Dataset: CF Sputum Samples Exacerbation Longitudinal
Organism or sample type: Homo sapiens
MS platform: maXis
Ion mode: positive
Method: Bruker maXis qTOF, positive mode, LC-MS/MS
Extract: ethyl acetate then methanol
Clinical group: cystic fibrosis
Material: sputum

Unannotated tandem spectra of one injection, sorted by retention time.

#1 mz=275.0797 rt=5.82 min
[107.0852, 40%]
[110.9769, 38%]
[134.9418, 36%]
[135.0806, 100%]
[136.0842, 39%]
[140.9882, 56%]
[152.9539, 43%]
[169.0532, 36%]
[210.9547, 38%]
[273.2086, 98%]

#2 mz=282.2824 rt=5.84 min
[105.0744, 41%]
[107.0857, 100%]
[119.0841, 34%]
[130.0499, 42%]
[159.0647, 33%]
[192.9260, 44%]
[193.9723, 35%]
[210.8945, 34%]
[260.9133, 33%]
[266.2856, 41%]

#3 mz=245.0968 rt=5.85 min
[98.9755, 34%]
[107.0871, 74%]
[110.9777, 25%]
[124.9926, 25%]
[128.9840, 18%]
[135.0817, 100%]
[155.0034, 19%]
[156.0449, 49%]
[158.9962, 22%]
[181.0711, 19%]

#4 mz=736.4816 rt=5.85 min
[274.2468, 8%]
[321.2294, 11%]
[322.2757, 12%]
[325.1256, 7%]
[412.0349, 8%]
[437.0960, 8%]
[437.1997, 100%]
[437.3332, 11%]
[438.2022, 49%]
[439.2104, 8%]

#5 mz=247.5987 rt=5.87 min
[98.9751, 22%]
[107.0864, 65%]
[110.9765, 16%]
[133.0644, 14%]
[135.0817, 100%]
[136.0868, 14%]
[155.0034, 22%]
[178.0616, 11%]
[181.0681, 15%]
[209.0551, 12%]

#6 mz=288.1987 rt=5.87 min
[107.0860, 94%]
[110.9765, 98%]
[135.0810, 92%]
[140.9885, 100%]
[142.0484, 66%]
[159.0685, 84%]
[184.0758, 75%]
[200.1098, 61%]
[226.9356, 67%]
[288.1985, 66%]

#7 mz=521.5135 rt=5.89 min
[337.2810, 100%]
[338.2809, 19%]
[424.4812, 15%]
[431.9766, 15%]
[433.4854, 17%]
[442.4984, 17%]
[448.0611, 15%]
[451.4955, 27%]
[489.4903, 15%]
[507.5030, 22%]

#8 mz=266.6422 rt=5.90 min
[96.0235, 38%]
[98.9781, 48%]
[107.0863, 70%]
[112.9890, 60%]
[135.0824, 81%]
[136.9884, 41%]
[169.0541, 100%]
[173.0175, 42%]
[184.0768, 55%]
[204.9586, 44%]

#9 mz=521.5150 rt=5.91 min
[115.0909, 49%]
[168.9811, 47%]
[317.0058, 48%]
[337.2773, 100%]
[423.1619, 46%]
[424.9909, 46%]
[427.8337, 45%]
[438.2087, 68%]
[456.0160, 46%]
[498.4935, 47%]

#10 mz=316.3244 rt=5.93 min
[102.0919, 50%]
[147.0394, 19%]
[174.9522, 18%]
[183.9386, 21%]
[190.0673, 18%]
[224.8747, 22%]
[262.9005, 19%]
[272.9202, 18%]
[298.3135, 40%]
[316.3259, 100%]

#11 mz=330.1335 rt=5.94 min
[248.9064, 54%]
[255.0413, 58%]
[256.9455, 59%]
[262.9199, 54%]
[268.9206, 50%]
[272.1481, 63%]
[284.9788, 55%]
[294.9121, 51%]
[299.9061, 100%]
[316.9952, 71%]

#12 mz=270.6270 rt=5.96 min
[107.0863, 81%]
[124.9916, 31%]
[135.0810, 100%]
[136.9319, 94%]
[154.9440, 66%]
[172.9538, 34%]
[192.9603, 32%]
[210.9709, 51%]
[228.9825, 37%]
[265.1383, 32%]

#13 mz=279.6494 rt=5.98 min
[104.1076, 60%]
[124.9990, 30%]
[130.0249, 41%]
[162.9535, 32%]
[180.9546, 25%]
[181.0270, 64%]
[184.0743, 100%]
[228.9834, 40%]
[240.1019, 86%]
[241.1080, 29%]

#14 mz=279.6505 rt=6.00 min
[112.9940, 28%]
[125.0010, 75%]
[154.9429, 31%]
[172.9506, 25%]
[181.0305, 40%]
[184.0762, 100%]
[192.9595, 25%]
[226.0183, 21%]
[228.9849, 22%]
[240.1040, 59%]

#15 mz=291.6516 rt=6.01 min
[104.1147, 61%]
[112.9912, 59%]
[180.9601, 57%]
[181.0348, 85%]
[184.0740, 100%]
[210.9750, 48%]
[239.9491, 39%]
[240.1007, 43%]
[261.9237, 39%]
[269.9202, 39%]

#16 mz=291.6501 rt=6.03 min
[119.0884, 60%]
[152.9524, 80%]
[162.9485, 93%]
[184.0730, 100%]
[205.9085, 73%]
[210.9743, 86%]
[240.1056, 79%]
[242.9032, 92%]
[249.1887, 60%]
[269.9195, 73%]

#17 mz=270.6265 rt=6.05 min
[98.9810, 52%]
[110.9775, 50%]
[117.9956, 61%]
[118.9191, 53%]
[150.0409, 48%]
[154.9426, 100%]
[160.9250, 53%]
[176.9241, 45%]
[188.9194, 44%]
[206.9275, 50%]

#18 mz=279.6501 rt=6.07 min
[104.1090, 44%]
[112.9917, 53%]
[125.0007, 27%]
[136.9321, 33%]
[139.0341, 24%]
[180.9599, 42%]
[181.0294, 25%]
[184.0755, 100%]
[210.9699, 32%]
[240.1026, 28%]

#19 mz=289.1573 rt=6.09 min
[104.1046, 37%]
[105.0721, 33%]
[118.9222, 73%]
[136.9318, 43%]
[154.9439, 48%]
[162.9460, 52%]
[184.0720, 100%]
[210.9683, 50%]
[251.9361, 32%]
[252.9226, 34%]

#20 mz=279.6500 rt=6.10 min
[104.1087, 58%]
[112.9921, 100%]
[121.0161, 37%]
[149.0128, 52%]
[180.9547, 58%]
[184.0768, 88%]
[192.9563, 38%]
[202.0033, 40%]
[246.0573, 38%]
[258.0441, 36%]

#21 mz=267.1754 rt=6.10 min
[98.9857, 100%]
[105.0693, 14%]
[133.0682, 17%]
[135.0840, 14%]
[154.9426, 14%]
[157.0206, 17%]
[167.9040, 14%]
[170.0772, 16%]
[186.9169, 15%]
[230.9467, 17%]

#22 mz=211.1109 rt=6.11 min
[88.9548, 52%]
[97.9560, 51%]
[108.0336, 55%]
[140.9632, 76%]
[145.9530, 55%]
[158.9743, 53%]
[161.9618, 100%]
[176.9848, 65%]
[178.9178, 58%]
[194.9095, 50%]

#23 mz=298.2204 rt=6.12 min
[140.9184, 16%]
[159.0696, 100%]
[160.0755, 13%]
[172.0766, 32%]
[173.0835, 38%]
[186.0914, 17%]
[186.9251, 13%]
[199.1017, 11%]
[200.1126, 12%]
[298.2180, 80%]

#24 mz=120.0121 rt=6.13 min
[70.7582, 6%]
[106.0676, 100%]
[116.9308, 54%]
[117.9337, 42%]

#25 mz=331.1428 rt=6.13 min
[226.9296, 36%]
[239.9334, 37%]
[242.9020, 38%]
[248.9441, 39%]
[251.9203, 35%]
[260.0461, 39%]
[269.9234, 100%]
[289.1545, 51%]
[299.9083, 39%]
[304.8919, 39%]

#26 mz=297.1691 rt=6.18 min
[126.0057, 55%]
[151.0410, 48%]
[184.0747, 100%]
[187.1020, 47%]
[195.9118, 57%]
[214.9228, 47%]
[232.9441, 57%]
[240.1017, 57%]
[250.9425, 47%]
[295.2032, 89%]

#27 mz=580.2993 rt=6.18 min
[104.1100, 100%]
[180.9654, 48%]
[293.0548, 43%]
[467.2169, 43%]
[475.2241, 43%]
[478.2701, 53%]
[497.2043, 44%]
[534.2955, 51%]
[577.3971, 44%]
[580.2946, 43%]

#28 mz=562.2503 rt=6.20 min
[163.1467, 27%]
[186.0852, 37%]
[343.8544, 27%]
[358.1717, 28%]
[388.9094, 31%]
[431.2448, 33%]
[435.1966, 30%]
[457.2056, 65%]
[474.0923, 28%]
[475.2182, 100%]

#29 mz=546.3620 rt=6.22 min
[166.0293, 7%]
[184.0756, 100%]
[185.0799, 13%]
[207.9999, 40%]
[265.2615, 7%]
[339.2909, 14%]
[340.2948, 8%]
[391.8275, 7%]
[392.3201, 9%]
[438.0452, 7%]

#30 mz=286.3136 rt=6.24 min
[97.9698, 24%]
[101.9873, 24%]
[118.9238, 43%]
[136.9296, 40%]
[186.9468, 24%]
[210.0875, 25%]
[228.9314, 33%]
[268.3044, 100%]
[269.3037, 43%]
[269.9234, 28%]
